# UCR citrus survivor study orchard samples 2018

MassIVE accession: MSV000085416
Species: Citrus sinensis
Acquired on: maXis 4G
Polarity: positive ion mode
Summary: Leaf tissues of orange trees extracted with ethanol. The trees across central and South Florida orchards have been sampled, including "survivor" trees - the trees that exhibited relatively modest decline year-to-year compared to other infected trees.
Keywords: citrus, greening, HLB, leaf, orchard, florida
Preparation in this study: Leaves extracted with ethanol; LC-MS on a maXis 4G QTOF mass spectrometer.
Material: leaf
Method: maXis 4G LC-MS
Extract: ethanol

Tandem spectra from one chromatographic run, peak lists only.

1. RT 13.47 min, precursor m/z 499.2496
15-100%	81.032, 88.076, 97.067, 98.075, 117.075, 123.040, 137.056, 163.078, 173.079, 175.095, 179.065, 181.086, 197.074, 209.080, 237.109, 253.102, 255.115, 295.119, 311.150, 347.148, 351.182, 367.121, 369.228, 381.811, 491.830, 496.269, 497.259, 499.253

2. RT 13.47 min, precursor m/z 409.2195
15-100%	82.942, 97.064, 121.094, 153.062, 165.092, 177.989, 179.103, 193.111, 195.098, 196.101, 196.980, 215.072, 217.114, 219.096, 231.112, 235.130, 273.118, 285.061, 292.161, 293.140, 311.186, 331.147, 345.227, 351.167, 379.798, 407.207, 407.241, 409.219

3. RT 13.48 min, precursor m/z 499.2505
15-100%	123.039, 311.149, 497.231, 497.275, 499.253
0-15%	113.058, 139.072, 164.081, 179.070, 193.088, 197.085, 201.090, 205.079, 211.099, 251.119, 263.094, 267.118, 277.797, 279.151, 282.143, 309.158, 309.178, 351.171, 369.184, 369.211, 431.164, 458.985, 496.224

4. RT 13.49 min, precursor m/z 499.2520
15-100%	80.947, 123.041, 179.063, 181.087, 253.110, 267.120, 307.149, 309.166, 311.144, 337.158, 455.352, 497.237, 497.383, 499.245
0-15%	92.040, 97.064, 125.136, 172.210, 175.037, 196.064, 197.071, 221.123, 223.093, 237.111, 266.259, 293.136, 329.100, 490.593

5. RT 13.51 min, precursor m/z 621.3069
15-100%	83.090, 101.057, 146.106, 181.084, 196.860, 205.084, 208.091, 250.023, 259.093, 283.119, 310.313, 371.144, 414.793, 434.267, 460.215, 461.199, 474.437, 485.260, 487.249, 505.228, 506.229, 533.255, 559.503, 561.287, 562.307, 619.339, 619.438, 621.310

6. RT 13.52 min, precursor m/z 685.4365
15-100%	123.045, 683.534, 685.433
0-15%	114.065, 132.984, 137.092, 149.015, 167.072, 181.084, 191.050, 209.081, 235.078, 237.114, 237.934, 242.851, 267.010, 281.057, 313.171, 352.147, 367.166, 381.179, 391.203, 420.279, 507.352, 559.482, 560.457, 560.512, 681.648

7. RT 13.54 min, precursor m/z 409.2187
15-100%	223.093, 351.174, 407.196, 407.228, 407.255, 409.221
0-15%	111.079, 123.050, 134.091, 147.113, 155.012, 179.072, 193.044, 193.085, 207.062, 213.115, 233.110, 238.114, 249.106, 279.199, 283.122, 290.221, 295.151, 306.177, 307.152, 323.112, 360.351, 361.250

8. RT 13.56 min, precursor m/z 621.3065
15-100%	159.050, 179.104, 185.012, 193.119, 209.075, 211.150, 233.150, 263.124, 297.269, 305.160, 339.103, 389.194, 409.181, 409.215, 412.823, 435.254, 459.120, 460.220, 505.231, 533.269, 561.290, 562.284, 574.776, 618.475, 619.318, 619.364, 619.434, 621.310

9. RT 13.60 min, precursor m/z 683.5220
15-100%	117.093, 683.528
0-15%	87.043, 95.086, 123.119, 155.067, 183.062, 211.094, 221.117, 226.947, 269.133, 292.151, 295.201, 305.244, 307.192, 309.162, 319.129, 325.160, 331.260, 339.175, 381.183, 418.385, 422.941, 445.310, 599.502, 680.865, 681.402, 681.504

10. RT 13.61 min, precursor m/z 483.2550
15-100%	109.060, 125.059, 197.078, 237.113, 295.156, 351.172, 421.220, 481.246, 483.261
0-15%	83.014, 95.082, 97.060, 137.052, 137.095, 160.080, 183.097, 195.103, 219.209, 223.095, 251.094, 254.990, 270.989, 277.125, 317.114, 350.170, 401.177, 413.081, 445.331

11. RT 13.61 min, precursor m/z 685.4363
15-100%	559.464, 683.526, 685.434
0-15%	109.063, 122.099, 135.077, 151.071, 177.054, 205.168, 226.110, 237.107, 253.101, 331.257, 347.170, 351.138, 351.210, 365.122, 367.167, 384.067, 411.152, 521.771, 530.525, 682.475, 682.536, 682.575, 683.297, 683.358, 683.412

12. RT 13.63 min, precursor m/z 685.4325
15-100%	123.041, 179.144, 181.084, 187.145, 209.075, 280.118, 331.262, 339.178, 683.329, 683.544, 685.433
0-15%	109.098, 135.113, 164.078, 179.102, 180.143, 193.077, 240.119, 269.138, 303.265, 304.166, 308.155, 332.273, 335.145, 353.227, 479.212, 483.258, 553.273
